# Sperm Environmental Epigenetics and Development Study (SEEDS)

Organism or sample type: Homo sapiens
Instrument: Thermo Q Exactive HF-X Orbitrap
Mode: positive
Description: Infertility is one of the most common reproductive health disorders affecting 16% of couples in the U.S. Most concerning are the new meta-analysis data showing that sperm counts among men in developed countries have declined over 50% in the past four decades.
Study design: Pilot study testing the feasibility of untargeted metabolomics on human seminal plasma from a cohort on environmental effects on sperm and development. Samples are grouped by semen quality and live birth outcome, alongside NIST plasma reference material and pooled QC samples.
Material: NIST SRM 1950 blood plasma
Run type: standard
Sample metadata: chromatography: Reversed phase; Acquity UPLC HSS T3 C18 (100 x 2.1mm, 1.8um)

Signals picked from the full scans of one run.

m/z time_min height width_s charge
84.9597 8.66 9.4e6 14 -
149.0088 8.66 6.4e5 38 -
151.0754 8.66 4.1e5 9 -
106.0864 8.66 1.5e5 9 -
239.1254 8.68 1.0e6 17 -
107.0493 8.68 7.0e5 6 -
229.1411 8.71 3.4e6 11 -
181.1201 8.71 5.2e5 6 -
293.9347 8.71 2.1e5 63 -
233.1149 8.73 3.0e5 9 -
251.0890 8.76 6.1e5 6 -
161.1286 8.76 2.3e5 56 -
224.0347 8.76 2.3e5 12 -
125.9804 8.76 2.1e5 39 -
214.9670 8.76 1.8e5 32 -
163.1331 8.78 2.9e6 6 -
199.0943 8.78 2.8e6 5 -
209.0108 8.78 6.9e5 311 -
181.0497 8.78 6.1e5 15 -
116.9839 8.78 5.9e5 30 -
169.0837 8.78 5.8e5 41 -
143.0340 8.78 4.3e5 93 -
272.9171 8.78 3.6e5 359 -
186.9911 8.78 2.1e5 87 -
133.0027 8.78 2.0e5 38 -
88.9529 8.78 1.7e5 9 -
310.2014 8.81 9.8e5 8 -
87.9607 8.81 3.4e5 426 -
230.1445 8.81 3.3e5 15 -
157.0023 8.81 2.3e5 103 -
158.0966 8.81 2.2e5 95 -
175.9855 8.81 1.9e5 17 -
293.1358 8.81 1.9e5 20 -
167.0585 8.81 1.8e5 20 -
175.9769 8.81 1.5e5 11 -
134.9966 8.83 1.1e7 9 -
198.9851 8.83 2.6e5 30 -
255.9698 8.83 2.4e5 144 -
308.9361 8.83 2.3e5 6 -
196.0082 8.83 2.2e5 26 -
224.0671 8.83 2.0e5 8 -
467.8745 8.83 1.7e5 27 -
158.9533 8.83 1.7e5 24 -
84.9598 8.86 9.5e6 12 -
98.9843 8.86 9.3e6 6 -
136.9897 8.86 8.1e6 300 -
91.0391 8.86 7.5e6 260 -
155.0470 8.86 3.5e6 5 -
161.0963 8.86 1.9e6 6 -
127.0157 8.86 1.4e6 5 -
131.0106 8.86 1.1e6 5 -
160.9534 8.86 9.1e5 370 -
269.1360 8.86 7.5e5 8 -
190.9843 8.86 2.6e5 20 -
174.1279 8.86 2.0e5 55 -
206.9912 8.86 1.9e5 24 -
116.9841 8.88 1.3e6 32 -
137.1327 8.88 1.1e6 9 -
149.0030 8.88 1.0e6 20 -
213.9591 8.88 5.2e5 565 -
163.0751 8.88 2.0e5 11 -
135.9567 8.88 1.9e5 15 -
221.0785 8.88 1.9e5 15 -
273.1673 8.91 1.3e6 11 -
210.0187 8.91 2.1e5 33 -
164.0602 8.91 2.0e5 14 -
223.0941 8.93 1.3e6 8 -
181.0836 8.96 3.9e6 6 -
189.0375 8.96 2.0e6 18 -
195.0869 8.96 1.8e6 20 -
102.9704 8.96 1.5e6 183 -
181.0712 8.96 1.4e6 18 -
237.1098 8.96 1.0e6 12 -
133.9589 8.96 4.9e5 522 -
165.9812 8.96 3.2e5 403 -
173.1174 8.96 2.4e5 17 -
137.9920 8.96 2.0e5 66 -
153.9773 8.96 1.9e5 18 -
174.0004 8.96 1.9e5 32 -
223.1305 8.98 5.6e6 9 1
191.1044 8.98 3.0e6 9 -
296.1216 8.98 2.7e6 4 -
163.0607 8.98 2.7e6 20 -
182.9508 8.98 2.5e5 43 -
95.0492 8.98 1.7e5 9 -
156.0330 8.98 1.6e5 11 -
233.0785 9.01 1.2e7 6 -
213.1098 9.01 2.6e6 6 -
149.0599 9.01 1.6e6 6 -
151.1119 9.01 7.6e5 9 -
133.1013 9.01 4.4e5 8 -
257.1359 9.03 1.2e6 14 -
135.0234 9.03 4.3e5 380 -
262.9162 9.03 3.6e5 188 -
196.0865 9.03 2.0e5 11 -
163.9736 9.03 1.7e5 12 -
84.9598 9.06 9.5e6 15 -
127.0348 9.06 7.1e6 39 -
83.0856 9.06 2.1e6 78 -
101.0962 9.06 2.0e6 82 -
